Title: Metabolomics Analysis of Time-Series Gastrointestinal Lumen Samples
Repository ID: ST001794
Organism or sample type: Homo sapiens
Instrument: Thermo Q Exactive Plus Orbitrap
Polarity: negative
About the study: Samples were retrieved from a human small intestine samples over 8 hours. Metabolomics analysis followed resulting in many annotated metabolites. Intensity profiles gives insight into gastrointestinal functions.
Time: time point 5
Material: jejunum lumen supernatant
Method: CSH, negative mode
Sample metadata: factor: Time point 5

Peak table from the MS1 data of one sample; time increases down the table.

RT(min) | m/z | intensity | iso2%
6.57 | 418.912 | 1.1e5 | -
6.57 | 212.109 | 1.1e5 | -
6.58 | 370.867 | 1.0e5 | -
6.59 | 201.024 | 9.0e4 | -
6.60 | 600.531 | 1.4e5 | -
6.60 | 601.526 | 1.0e5 | -
6.60 | 196.024 | 8.5e4 | -
6.61 | 135.034 | 2.6e5 | -
6.62 | 269.248 | 9.3e4 | -
6.63 | 529.461 | 7.1e5 | -
6.63 | 599.527 | 3.1e5 | -
6.63 | 116.971 | 1.9e5 | -
6.63 | 626.546 | 1.0e5 | -
6.63 | 623.572 | 2.0e5 | -
6.63 | 215.067 | 8.9e4 | -
6.64 | 310.901 | 1.8e5 | -
6.64 | 215.081 | 1.0e5 | -
6.65 | 140.985 | 9.9e4 | -
6.66 | 212.099 | 2.1e5 | -
6.67 | 398.986 | 9.3e4 | -
6.67 | 211.226 | 2.9e5 | -
6.67 | 381.008 | 1.0e5 | -
6.67 | 129.091 | 9.9e4 | -
6.67 | 211.066 | 9.9e4 | -
6.69 | 423.420 | 3.7e5 | -
6.69 | 213.019 | 1.5e5 | -
6.70 | 135.034 | 2.6e5 | -
6.70 | 424.423 | 1.4e5 | -
6.71 | 212.013 | 7.7e5 | -
6.71 | 370.243 | 1.3e5 | -
6.71 | 391.273 | 7.2e4 | -
6.72 | 396.929 | 1.5e5 | -
6.72 | 358.945 | 1.2e5 | -
6.72 | 121.028 | 9.9e4 | -
6.73 | 171.101 | 1.4e5 | -
6.73 | 316.983 | 9.7e4 | -
6.74 | 215.081 | 8.9e4 | -
6.74 | 215.067 | 6.8e4 | -
6.74 | 305.059 | 9.9e4 | -
6.74 | 242.985 | 7.8e4 | -
6.75 | 135.034 | 2.2e5 | -
6.75 | 688.564 | 1.6e5 | -
6.76 | 449.311 | 1.8e5 | -
6.77 | 155.945 | 1.6e5 | -
6.77 | 194.987 | 9.1e4 | -
6.79 | 135.034 | 2.3e5 | -
6.79 | 148.112 | 1.9e5 | -
6.79 | 215.081 | 9.5e4 | -
6.80 | 212.099 | 2.2e5 | -
6.80 | 213.133 | 1.5e5 | -
6.80 | 137.026 | 1.3e5 | -
6.80 | 218.962 | 9.8e4 | -
6.80 | 291.043 | 9.3e4 | -
6.80 | 213.089 | 1.7e5 | -
6.80 | 129.090 | 9.5e4 | -
6.81 | 156.979 | 1.3e5 | -
6.81 | 256.082 | 1.0e5 | -
6.81 | 139.005 | 4.7e5 | -
6.81 | 218.005 | 1.7e5 | -
6.81 | 115.919 | 1.3e5 | -
6.81 | 845.673 | 9.8e4 | -
6.82 | 212.096 | 1.9e5 | -
6.83 | 213.089 | 2.0e5 | -
6.83 | 440.996 | 1.2e5 | -
6.83 | 212.052 | 2.6e5 | -
6.83 | 316.103 | 1.6e5 | -
6.83 | 199.169 | 1.2e5 | -
6.84 | 213.021 | 1.7e5 | -
6.85 | 491.358 | 6.6e5 | -
6.85 | 132.365 | 4.6e5 | -
6.85 | 143.106 | 2.7e5 | -
6.85 | 507.373 | 2.5e5 | -
6.85 | 132.616 | 2.0e5 | -
6.85 | 577.413 | 1.9e5 | -
6.85 | 284.267 | 1.7e5 | -
6.85 | 132.619 | 9.0e4 | -
6.85 | 464.329 | 3.4e5 | -
6.85 | 132.368 | 2.2e5 | -
6.85 | 483.327 | 1.9e5 | -
6.85 | 298.129 | 1.8e5 | -
6.85 | 256.235 | 1.7e5 | -
6.85 | 220.019 | 1.4e5 | -
6.85 | 379.268 | 1.3e5 | -
6.85 | 146.023 | 1.2e5 | -
6.86 | 449.311 | 3.6e5 | -
6.87 | 492.361 | 2.8e5 | -
6.87 | 393.283 | 2.7e5 | -
6.87 | 419.318 | 2.5e5 | -
6.87 | 439.282 | 1.9e5 | -
6.87 | 434.337 | 1.2e5 | -
6.87 | 135.034 | 2.3e5 | -
6.87 | 344.134 | 1.8e5 | -
6.87 | 325.183 | 1.8e5 | -
6.87 | 276.991 | 1.7e5 | -
6.87 | 396.929 | 1.6e5 | -
6.87 | 529.230 | 1.5e5 | -
6.88 | 482.332 | 1.7e5 | -
6.88 | 619.460 | 1.2e5 | -
6.89 | 902.692 | 2.4e5 | -
6.89 | 201.024 | 6.9e4 | -
6.89 | 137.026 | 1.6e5 | -
6.89 | 213.132 | 1.5e5 | -
6.89 | 508.347 | 1.1e5 | -
6.91 | 330.999 | 1.3e5 | -
6.91 | 878.648 | 4.1e5 | 32
6.91 | 842.670 | 3.6e5 | -
6.91 | 426.981 | 1.1e5 | -
6.92 | 627.519 | 1.3e5 | -
6.92 | 409.244 | 1.2e5 | -
6.93 | 139.005 | 4.4e5 | -
6.93 | 135.034 | 2.3e5 | -
6.93 | 215.081 | 1.1e5 | -
6.94 | 212.096 | 2.9e5 | -
6.94 | 276.942 | 1.1e5 | -
6.94 | 269.248 | 1.0e5 | -
6.97 | 658.567 | 2.6e5 | -
6.97 | 634.522 | 1.8e5 | -
6.97 | 291.043 | 1.1e5 | -
6.97 | 215.081 | 9.8e4 | -
6.98 | 440.996 | 1.3e5 | -
6.98 | 336.963 | 1.1e5 | -
7.00 | 288.908 | 1.8e5 | -
7.01 | 215.081 | 1.0e5 | -
7.01 | 196.024 | 1.2e5 | -
7.02 | 233.923 | 1.4e5 | -
7.03 | 212.926 | 3.2e5 | -
7.03 | 211.227 | 2.9e5 | -
7.03 | 212.096 | 1.8e5 | -
7.03 | 213.017 | 1.1e5 | -
7.03 | 137.026 | 1.0e5 | -
7.04 | 507.513 | 1.6e5 | -
7.04 | 297.997 | 1.3e5 | -
7.05 | 374.893 | 9.9e4 | -
7.05 | 212.099 | 2.3e5 | -
7.05 | 414.886 | 1.1e5 | -
7.05 | 215.081 | 9.8e4 | -
7.06 | 628.543 | 1.8e5 | -
7.06 | 194.987 | 9.4e4 | -
7.07 | 690.579 | 1.3e5 | -
7.08 | 437.435 | 1.0e5 | -
7.09 | 212.926 | 2.9e5 | -
7.09 | 211.226 | 2.5e5 | -
7.09 | 213.019 | 1.6e5 | -
7.09 | 121.028 | 1.2e5 | -
7.09 | 702.580 | 1.2e5 | -
7.11 | 232.978 | 1.7e5 | -
7.11 | 619.460 | 1.1e5 | -
7.12 | 135.034 | 2.7e5 | -
7.12 | 146.023 | 1.2e5 | -
7.12 | 212.040 | 8.2e4 | -
7.13 | 404.896 | 1.4e5 | -
7.14 | 213.015 | 8.2e4 | -
7.15 | 370.867 | 1.1e5 | -
7.15 | 227.201 | 1.0e5 | -
7.16 | 239.095 | 8.7e4 | -
7.17 | 269.248 | 8.8e4 | -
7.17 | 213.089 | 1.4e5 | -
7.17 | 155.945 | 1.3e5 | -
7.18 | 426.981 | 1.1e5 | -
7.18 | 276.942 | 8.7e4 | -
7.19 | 212.046 | 2.0e5 | -
7.19 | 486.899 | 1.1e5 | -
7.19 | 264.016 | 9.4e4 | -
7.20 | 212.099 | 1.9e5 | -
7.20 | 577.413 | 1.5e5 | -
7.20 | 483.326 | 1.2e5 | -
7.20 | 212.038 | 7.9e4 | -
7.21 | 212.926 | 3.0e5 | -
7.21 | 445.220 | 2.0e5 | -
7.21 | 116.927 | 1.7e5 | -
7.21 | 492.361 | 1.5e5 | -
7.21 | 137.026 | 1.3e5 | -
7.21 | 892.663 | 1.1e5 | -
7.21 | 212.106 | 9.8e4 | -
7.21 | 211.227 | 2.5e5 | -
7.21 | 135.034 | 2.2e5 | -
7.21 | 213.019 | 1.5e5 | -
7.21 | 215.081 | 1.2e5 | -
7.23 | 447.217 | 1.0e5 | -
7.25 | 212.013 | 4.4e5 | -
7.25 | 135.034 | 2.2e5 | -
7.25 | 370.867 | 1.1e5 | -
7.25 | 856.685 | 8.5e4 | -
7.25 | 393.295 | 1.8e5 | -
7.26 | 137.026 | 1.6e5 | -
7.26 | 316.103 | 1.3e5 | -
7.26 | 118.968 | 1.1e5 | -
7.28 | 141.052 | 1.1e5 | -
7.28 | 159.977 | 9.1e4 | -
7.29 | 213.089 | 1.7e5 | -
7.29 | 215.081 | 1.1e5 | -
7.29 | 213.022 | 1.3e5 | -
7.30 | 242.984 | 8.6e4 | -
7.30 | 212.134 | 8.2e5 | -
7.30 | 627.558 | 2.0e5 | -
7.30 | 651.603 | 1.1e5 | -
7.31 | 118.028 | 2.0e5 | -
7.32 | 157.085 | 1.0e5 | -
7.32 | 281.248 | 1.3e5 | -
7.33 | 358.945 | 1.2e5 | -
7.33 | 138.018 | 1.2e5 | -
7.34 | 146.023 | 1.3e5 | -
7.34 | 220.019 | 1.2e5 | -
7.34 | 129.091 | 1.0e5 | -
7.34 | 412.917 | 9.9e4 | -
7.34 | 143.020 | 1.4e5 | -
7.34 | 211.066 | 8.8e4 | -
7.35 | 310.901 | 1.8e5 | -
7.35 | 137.026 | 1.4e5 | -
7.35 | 322.947 | 1.1e5 | -
7.37 | 218.962 | 1.0e5 | -
7.37 | 215.081 | 6.8e4 | -
7.37 | 440.948 | 1.0e5 | -
7.38 | 305.058 | 1.0e5 | -
7.40 | 226.054 | 1.0e5 | -
7.41 | 269.088 | 9.4e4 | -
7.41 | 717.599 | 2.1e5 | -
7.42 | 212.099 | 1.7e5 | -
7.42 | 680.618 | 1.3e5 | -
7.42 | 215.081 | 9.1e4 | -
7.43 | 383.174 | 1.1e5 | -
7.43 | 212.093 | 4.3e5 | -
7.43 | 716.595 | 3.9e5 | -
7.43 | 212.926 | 3.5e5 | -
7.43 | 211.227 | 2.9e5 | -
7.43 | 212.048 | 2.5e5 | -
7.43 | 704.595 | 1.2e5 | -
7.43 | 141.022 | 7.2e4 | -
7.44 | 213.089 | 1.6e5 | -
7.44 | 140.985 | 1.2e5 | -
7.44 | 126.091 | 9.5e4 | -
7.44 | 148.112 | 1.9e5 | -
7.44 | 115.919 | 1.1e5 | -
7.44 | 264.015 | 7.4e4 | -
7.45 | 212.096 | 2.5e5 | -
7.46 | 298.129 | 1.7e5 | -
7.46 | 486.899 | 9.8e4 | -
7.47 | 139.005 | 3.7e5 | -
7.47 | 483.326 | 1.5e5 | -
7.47 | 705.551 | 1.1e5 | -
7.47 | 451.451 | 5.8e5 | -
7.47 | 213.133 | 1.5e5 | -
7.47 | 141.046 | 1.2e5 | -
7.48 | 482.331 | 1.4e5 | -
7.48 | 287.993 | 1.1e5 | -
7.48 | 226.053 | 9.5e4 | -
7.49 | 212.052 | 2.8e5 | -
7.49 | 135.034 | 2.2e5 | -
7.49 | 396.930 | 1.5e5 | -
7.49 | 220.019 | 1.1e5 | -
7.49 | 215.081 | 1.0e5 | -
7.50 | 128.003 | 1.1e5 | -
7.51 | 116.971 | 2.3e5 | -
7.51 | 394.262 | 1.3e5 | -
7.51 | 212.106 | 1.2e5 | -
7.51 | 194.987 | 1.0e5 | -
7.52 | 213.018 | 1.4e5 | -
7.52 | 171.101 | 1.4e5 | -
7.53 | 383.174 | 1.1e5 | -
7.54 | 135.034 | 2.5e5 | -
7.54 | 316.983 | 1.2e5 | -
7.54 | 227.201 | 1.0e5 | -
7.54 | 334.105 | 1.1e5 | -
7.55 | 391.272 | 1.2e5 | -
7.57 | 871.622 | 1.9e5 | -
7.57 | 557.492 | 1.0e5 | -
7.57 | 620.463 | 9.9e4 | -
7.57 | 895.665 | 1.4e5 | -
7.58 | 135.034 | 2.5e5 | -
7.58 | 655.551 | 1.8e5 | -
7.58 | 426.932 | 1.4e5 | -
7.58 | 322.948 | 9.6e4 | -
7.59 | 212.099 | 1.8e5 | -
7.59 | 577.413 | 1.8e5 | -
7.59 | 631.506 | 1.8e5 | -
7.59 | 281.248 | 1.3e5 | -
7.59 | 404.896 | 1.2e5 | -
7.59 | 186.112 | 1.2e5 | -
7.59 | 146.964 | 1.1e5 | -
7.59 | 330.999 | 1.4e5 | -
7.59 | 155.945 | 1.4e5 | -
7.59 | 213.132 | 1.4e5 | -
7.59 | 447.218 | 1.0e5 | -
7.60 | 215.081 | 9.6e4 | -
7.61 | 137.026 | 1.6e5 | -
7.62 | 156.942 | 1.3e5 | -
7.63 | 215.081 | 1.2e5 | -
7.64 | 212.127 | 7.5e5 | -
7.64 | 213.021 | 1.6e5 | -
7.64 | 215.067 | 8.8e4 | -
7.64 | 199.169 | 8.6e4 | -
7.65 | 211.226 | 2.6e5 | -
7.65 | 325.183 | 1.4e5 | -
7.65 | 445.353 | 1.0e5 | -
7.66 | 492.361 | 1.5e5 | -
7.66 | 135.034 | 2.6e5 | -
7.66 | 322.948 | 9.5e4 | -
7.67 | 137.026 | 1.6e5 | -
7.67 | 146.964 | 1.2e5 | -
7.67 | 398.986 | 1.0e5 | -
7.68 | 212.120 | 1.2e5 | -
7.68 | 336.963 | 1.2e5 | -
7.69 | 212.099 | 2.1e5 | -
7.69 | 181.008 | 9.7e4 | -
7.69 | 211.066 | 9.3e4 | -
7.69 | 226.053 | 9.9e4 | -
7.69 | 215.067 | 6.8e4 | -
7.70 | 418.912 | 1.1e5 | -
7.70 | 683.593 | 1.6e5 | -
7.71 | 682.590 | 2.0e5 | -
7.71 | 157.086 | 1.1e5 | -
7.71 | 143.106 | 3.0e5 | -
7.73 | 212.093 | 4.2e5 | -
7.73 | 213.014 | 1.1e5 | -
7.74 | 718.611 | 3.6e5 | 41
7.74 | 656.574 | 3.2e5 | 41
7.74 | 212.052 | 2.5e5 | -
7.74 | 577.413 | 2.3e5 | -
7.74 | 344.929 | 1.6e5 | -
7.74 | 156.980 | 1.5e5 | -
7.74 | 682.634 | 1.3e5 | -
7.74 | 730.611 | 1.3e5 | -
7.74 | 705.551 | 1.2e5 | -
7.75 | 213.135 | 1.6e5 | -
7.75 | 680.618 | 1.5e5 | -
7.75 | 137.026 | 1.5e5 | -
7.75 | 358.945 | 1.4e5 | -
7.79 | 232.978 | 1.3e5 | -
7.79 | 211.066 | 1.1e5 | -
7.79 | 233.923 | 1.4e5 | -
7.79 | 440.996 | 1.4e5 | -
7.79 | 138.018 | 9.0e4 | -
7.80 | 139.005 | 4.4e5 | -
7.82 | 447.217 | 8.0e4 | -
7.84 | 393.294 | 2.2e5 | -
7.84 | 334.106 | 9.8e4 | -
7.84 | 212.045 | 8.5e4 | -
7.85 | 143.106 | 3.2e5 | -
7.86 | 374.894 | 1.1e5 | -
7.86 | 404.950 | 1.1e5 | -
7.86 | 391.272 | 8.2e4 | -
7.87 | 213.020 | 1.6e5 | -
7.87 | 213.014 | 7.6e4 | -
7.90 | 171.101 | 1.4e5 | -
7.91 | 426.981 | 1.4e5 | -
7.91 | 549.560 | 1.1e5 | -
7.91 | 269.088 | 9.7e4 | -
7.91 | 508.348 | 9.6e4 | -
7.91 | 135.034 | 2.8e5 | -
7.91 | 213.133 | 1.5e5 | -
7.91 | 118.968 | 6.9e4 | -
7.93 | 212.048 | 1.9e5 | -
7.93 | 137.026 | 1.7e5 | -
7.93 | 215.081 | 1.1e5 | -
7.95 | 121.028 | 1.4e5 | -
7.95 | 218.962 | 1.2e5 | -
7.95 | 379.267 | 1.1e5 | -
7.96 | 212.926 | 3.1e5 | -
7.96 | 211.226 | 3.0e5 | -
7.96 | 492.360 | 1.7e5 | -
7.96 | 288.908 | 1.4e5 | -
7.97 | 620.462 | 8.0e4 | -
7.98 | 213.022 | 1.4e5 | -
7.98 | 358.945 | 1.2e5 | -
7.98 | 226.054 | 1.2e5 | -
7.99 | 135.034 | 2.1e5 | -
7.99 | 383.174 | 1.2e5 | -
8.00 | 883.665 | 1.3e5 | -
8.00 | 873.637 | 4.7e5 | 47
8.00 | 897.681 | 3.7e5 | -
8.00 | 310.901 | 1.7e5 | -
8.00 | 394.262 | 1.3e5 | -
8.00 | 114.935 | 1.0e5 | -
8.03 | 212.099 | 2.5e5 | -
8.03 | 418.912 | 1.0e5 | -
8.03 | 316.103 | 1.4e5 | -
8.03 | 215.081 | 1.4e5 | -
8.05 | 140.984 | 1.7e5 | -
8.05 | 242.985 | 1.2e5 | -
8.05 | 352.977 | 1.2e5 | -
8.06 | 393.294 | 2.2e5 | -
8.06 | 732.626 | 1.5e5 | -
8.06 | 157.085 | 1.4e5 | -
8.06 | 256.082 | 1.2e5 | -
8.06 | 486.899 | 1.2e5 | -
8.06 | 262.926 | 1.0e5 | -
8.06 | 212.052 | 2.6e5 | -
8.06 | 141.045 | 1.6e5 | -
8.06 | 440.996 | 1.5e5 | -
8.06 | 186.112 | 1.0e5 | -
8.07 | 670.590 | 1.1e5 | -
8.08 | 135.034 | 2.5e5 | -
8.08 | 508.935 | 1.2e5 | -
8.08 | 262.976 | 1.1e5 | -
8.09 | 213.019 | 1.6e5 | -
8.09 | 215.081 | 1.1e5 | -
8.09 | 212.038 | 7.4e4 | -
8.10 | 370.868 | 1.0e5 | -
8.12 | 156.980 | 1.5e5 | -
8.12 | 213.136 | 1.4e5 | -
